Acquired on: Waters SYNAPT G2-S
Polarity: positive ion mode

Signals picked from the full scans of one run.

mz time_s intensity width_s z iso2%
164.921 37 5.7e4 16 - -
170.093 37 5.0e4 12 - -
110.072 37 7.7e3 25 - -
109.077 37 6.2e3 24 - -
144.103 42 3.5e6 13 1 -
114.067 42 2.0e5 20 - -
160.098 42 1.4e5 20 - -
132.078 42 8.4e4 20 - -
138.056 42 7.9e4 20 - -
166.085 42 4.7e4 17 - -
182.059 42 2.7e4 17 - -
118.087 42 2.4e4 17 1 -
162.113 42 2.1e4 20 - -
365.106 42 1.3e4 20 - -
309.179 42 2.6e3 25 - -
125.072 42 2.1e3 17 - -
129.067 42 1.8e3 24 - -
156.078 46 8.6e3 24 - -
212.103 46 5.9e3 24 - -
126.092 46 5.2e3 12 - -
187.058 46 3.5e3 12 - -
284.870 46 2.2e3 17 - -
124.088 46 2.0e3 17 - -
229.156 51 1.6e5 25 - -
144.066 51 8.5e3 17 - -
252.973 51 5.8e3 17 - -
145.050 51 5.7e3 17 - -
130.051 51 5.1e3 28 - -
142.087 51 4.9e3 20 - -
136.040 51 3.8e3 13 - -
423.148 51 2.7e3 17 - -
186.022 51 2.3e3 13 - -
136.063 51 2.3e3 13 - -
142.939 51 2.2e3 13 - -
215.017 54 1.3e5 17 - -
236.999 54 2.3e4 17 - -
393.983 54 1.3e4 12 - -
137.047 54 1.2e4 12 - -
423.009 54 8.3e3 12 - -
267.059 54 6.9e3 17 - -
415.965 54 5.4e3 12 - -
437.973 54 3.8e3 12 - -
226.070 54 3.1e3 20 - -
297.108 54 2.0e3 20 - -
166.073 59 4.9e4 15 1 -
201.957 59 1.2e4 20 1 -
153.041 59 6.2e3 15 - -
152.033 59 5.1e3 20 - -
312.117 59 4.2e3 15 - -
290.135 59 3.8e3 15 - -
149.047 59 3.0e3 20 - -
231.146 59 2.8e3 24 - -
248.150 59 2.8e3 20 - -
230.187 59 2.7e3 15 - -
226.119 59 2.5e3 20 - -
481.937 59 2.0e3 15 - -
160.109 62 2.2e4 12 - -
367.150 62 2.1e4 16 1 -
136.077 62 1.1e4 16 - -
262.129 62 8.0e3 20 - -
123.045 62 6.8e3 16 - -
119.050 62 6.3e3 16 - -
165.055 62 5.7e3 16 - -
235.119 62 5.1e3 20 - -
147.045 62 4.6e3 20 - -
136.932 62 3.4e3 51 - -
212.054 62 3.3e3 12 - -
184.059 62 2.7e3 16 - -
202.119 62 2.4e3 16 - -
311.075 62 2.4e3 20 - -
389.132 62 2.4e3 16 - -
215.140 62 2.3e3 20 - -
247.108 62 2.3e3 16 - -
101.061 62 2.1e3 28 - -
261.096 62 2.0e3 45 - -
180.052 62 2.0e3 16 - -
100.076 62 1.9e3 28 - -
146.082 66 1.4e4 12 - -
344.059 66 1.3e4 15 - -
262.039 66 6.8e3 23 - -
284.020 66 5.9e3 23 - -
306.003 66 3.8e3 23 - -
168.064 66 3.2e3 15 - -
240.109 66 2.7e3 23 - -
204.064 66 2.5e3 23 - -
325.055 66 2.0e3 32 - -
231.085 71 2.4e4 16 1 -
241.155 71 2.1e4 36 1 -
290.160 71 7.7e3 23 - -
268.971 71 3.7e3 13 - -
121.066 71 3.1e3 16 - -
112.051 71 2.5e3 20 - -
353.085 71 2.4e3 20 - -
247.130 74 1.6e4 16 - -
367.064 74 7.4e3 16 - -
230.103 74 3.9e3 16 - -
269.111 74 2.8e3 16 - -
195.112 74 2.2e3 16 - -
384.189 74 2.1e3 25 - -
184.097 74 1.9e3 16 - -
